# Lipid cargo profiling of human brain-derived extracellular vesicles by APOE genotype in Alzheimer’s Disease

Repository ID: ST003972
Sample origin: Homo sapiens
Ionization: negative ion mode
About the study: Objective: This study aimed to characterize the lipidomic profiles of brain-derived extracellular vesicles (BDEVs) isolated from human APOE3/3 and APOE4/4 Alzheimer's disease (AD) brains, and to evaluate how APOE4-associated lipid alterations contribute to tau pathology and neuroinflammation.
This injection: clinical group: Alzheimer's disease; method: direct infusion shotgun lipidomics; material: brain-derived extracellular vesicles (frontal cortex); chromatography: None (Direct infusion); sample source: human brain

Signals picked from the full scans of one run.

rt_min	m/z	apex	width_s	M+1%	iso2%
3.53	739.005	1.0e5	20	-	-
3.54	764.538	8.0e4	20	-	-
3.55	657.579	9.3e4	7	-	-
3.55	604.516	8.8e4	38	-	-
3.56	801.513	8.1e4	31	-	-
3.57	846.504	1.5e5	8	-	-
3.57	837.624	1.3e5	22	-	-
3.57	728.526	1.1e5	7	-	-
3.57	833.649	1.0e5	31	-	-
3.57	656.511	9.2e4	50	-	-
3.57	781.573	8.8e4	8	-	-
3.57	879.671	8.3e4	7	-	-
3.57	827.521	8.1e4	3	-	-
3.58	592.363	1.0e5	7	-	-
3.58	788.579	9.6e4	10	-	-
3.58	949.530	9.1e4	24	-	-
3.58	737.509	7.8e4	2	-	-
3.60	556.305	9.5e4	31	-	-
3.61	660.554	8.5e4	12	-	-
3.61	711.480	8.3e4	5	-	-
3.61	737.494	8.1e4	7	-	-
3.61	828.540	8.0e4	3	-	-
3.62	778.540	8.4e4	3	-	-
3.63	925.927	1.1e5	6	-	-
3.63	858.929	1.0e5	4	-	-
3.63	686.858	1.0e5	69	-	-
3.64	659.539	1.0e5	28	-	-
3.64	829.581	9.1e4	47	-	-
3.64	930.536	9.5e4	13	-	-
3.64	657.579	9.0e4	19	-	-
3.65	698.604	8.1e4	5	-	-
3.68	853.509	9.3e4	4	-	-
3.69	755.579	8.3e4	62	-	-
3.69	954.844	7.9e4	9	-	-
3.70	876.589	8.6e4	23	-	-
3.70	556.305	8.4e4	3	-	-
3.71	625.945	1.0e5	17	-	-
3.71	699.479	9.8e4	22	-	-
3.72	828.540	8.2e4	10	-	-
3.72	759.942	8.2e4	9	-	-
3.72	744.484	8.0e4	4	-	-
3.73	846.505	1.1e5	7	-	-
3.74	737.510	9.8e4	4	-	-
3.75	794.569	1.1e5	5	-	-
3.76	859.629	9.5e4	24	-	-
3.76	830.630	8.5e4	21	-	-
3.76	872.641	8.0e4	5	-	-
3.76	901.547	7.9e4	21	-	-
3.77	562.315	1.1e5	47	-	-
3.77	711.479	9.1e4	9	-	-
3.77	931.639	8.9e4	13	-	-
3.77	851.529	8.8e4	4	-	-
3.77	608.321	8.2e4	8	-	-
3.77	778.540	8.2e4	11	-	-
3.78	788.580	9.0e4	7	-	-
3.78	700.486	8.6e4	11	-	-
3.83	769.503	8.8e4	17	-	-
3.85	556.305	8.1e4	9	-	-
3.93	788.583	1.0e5	3	-	-
3.97	930.535	9.5e4	4	-	-
